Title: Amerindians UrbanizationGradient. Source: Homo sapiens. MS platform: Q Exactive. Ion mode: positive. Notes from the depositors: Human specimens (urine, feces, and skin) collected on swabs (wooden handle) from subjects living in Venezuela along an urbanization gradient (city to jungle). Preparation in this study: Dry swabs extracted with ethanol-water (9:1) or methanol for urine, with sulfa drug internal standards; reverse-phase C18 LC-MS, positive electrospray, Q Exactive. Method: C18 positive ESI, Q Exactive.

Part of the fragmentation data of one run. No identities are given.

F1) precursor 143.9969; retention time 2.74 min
56.9654 [11];
62.9295 [2];
70.0129 [14];
79.0181 [100];
84.9599 [52];
88.0233 [61];
97.0077 [3];
97.0285 [2];
102.9703 [13];
120.0237 [4];
120.9809 [7];
121.9662 [15];
122.0193 [25]

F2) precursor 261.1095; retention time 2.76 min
63.9087 [6];
71.9329 [5];
84.9597 [11];
90.9767 [89];
134.1542 [7];
139.1707 [7];
149.0228 [9];
154.9418 [7];
172.9522 [30];
175.0292 [9];
190.0239 [6];
219.0998 [8];
220.9352 [7];
237.9085 [26];
261.1073 [100]

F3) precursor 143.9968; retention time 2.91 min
56.9653 [11];
70.0129 [14];
79.0181 [100];
84.9599 [42];
88.0233 [59];
97.0285 [3];
102.9703 [10];
120.0237 [3];
120.9809 [5];
121.9662 [13];
122.0193 [19]

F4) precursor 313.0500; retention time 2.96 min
58.0657 [100];
59.0690 [2];
84.9598 [9];
95.0855 [3];
124.0872 [25];
126.0108 [2];
142.0056 [11];
174.8995 [3];
189.9720 [12];
192.9100 [12];
202.1083 [2];
204.0440 [61];
210.9213 [7];
220.9058 [9];
238.9159 [4];
248.9000 [27];
266.9094 [16];
313.0515 [41]

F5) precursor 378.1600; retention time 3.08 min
178.0862 [8];
204.1023 [12];
216.1027 [31];
228.1020 [25];
254.0811 [7];
256.0969 [8];
272.0912 [10];
300.0866 [27];
304.1154 [13];
318.1328 [10];
332.1498 [10];
332.9350 [6];
350.1602 [100];
351.1622 [8];
355.0492 [9];
378.1565 [12]

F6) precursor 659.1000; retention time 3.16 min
108.0444 [2];
156.0116 [3];
156.0766 [6];
311.0801 [26];
312.0813 [3];
349.0340 [20];
352.0139 [2];
367.0387 [75];
368.0416 [2];
370.0275 [9];
371.0298 [2];
385.0491 [100];
386.0513 [3];
659.1011 [17]

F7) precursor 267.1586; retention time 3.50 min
81.0701 [9];
85.0650 [6];
93.0701 [6];
95.0495 [5];
95.0855 [5];
99.0439 [9];
109.1014 [7];
119.0853 [6];
123.0804 [9];
123.1165 [5];
133.1017 [8];
171.1164 [6];
175.0019 [7];
189.1273 [8];
209.1170 [9];
220.9075 [6];
249.1492 [5];
267.1570 [100]

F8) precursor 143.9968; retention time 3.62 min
56.9653 [11];
70.0129 [14];
79.0181 [100];
84.9599 [17];
88.0233 [56];
97.0285 [2];
102.9703 [4];
121.9662 [9];
122.0193 [12]

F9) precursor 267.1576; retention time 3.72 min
57.0704 [5];
81.0701 [8];
87.0443 [5];
93.0700 [5];
95.0497 [6];
99.0445 [11];
107.0856 [6];
119.0858 [5];
123.1166 [6];
136.0620 [8];
143.0944 [8];
173.0968 [6];
189.1279 [6];
191.1059 [5];
209.1164 [9];
249.1494 [8];
249.1861 [5];
267.1570 [100]

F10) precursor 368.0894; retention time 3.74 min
59.0497 [13];
62.9827 [6];
181.8801 [5];
368.0888 [100]

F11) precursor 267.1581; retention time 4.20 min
59.0496 [7];
81.0700 [10];
91.0538 [6];
93.0702 [7];
95.0858 [9];
99.0441 [10];
109.1013 [8];
121.1011 [10];
136.0617 [13];
189.1271 [6];
191.1068 [6];
209.1166 [9];
220.9067 [12];
225.1955 [12];
226.2000 [6];
231.1378 [8];
249.1482 [10];
267.1565 [100]

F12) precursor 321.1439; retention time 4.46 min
79.0488 [5];
141.1346 [5];
227.8176 [6];
281.0714 [7];
321.1438 [100]

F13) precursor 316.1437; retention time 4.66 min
268.0964 [15];
269.0995 [100];
270.1021 [23];
286.1066 [4];
287.1099 [29];
288.1123 [6]

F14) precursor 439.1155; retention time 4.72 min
298.0739 [5];
316.0852 [37];
317.0880 [2];
328.0851 [5];
334.0957 [13];
346.0964 [4];
360.0750 [4];
370.0597 [9];
388.0703 [3];
398.0909 [100];
399.0945 [7];
416.1016 [32]

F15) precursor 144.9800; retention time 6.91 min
62.9295 [17];
103.9555 [9];
121.9661 [100];
144.9822 [10]

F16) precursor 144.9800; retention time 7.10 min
62.9295 [17];
103.9556 [11];
121.9662 [100];
144.9822 [7]

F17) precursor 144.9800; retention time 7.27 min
62.9295 [17];
103.9555 [11];
121.9661 [100];
144.9821 [7]

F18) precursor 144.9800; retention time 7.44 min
62.9294 [16];
103.9555 [11];
121.9661 [100];
144.9821 [8]
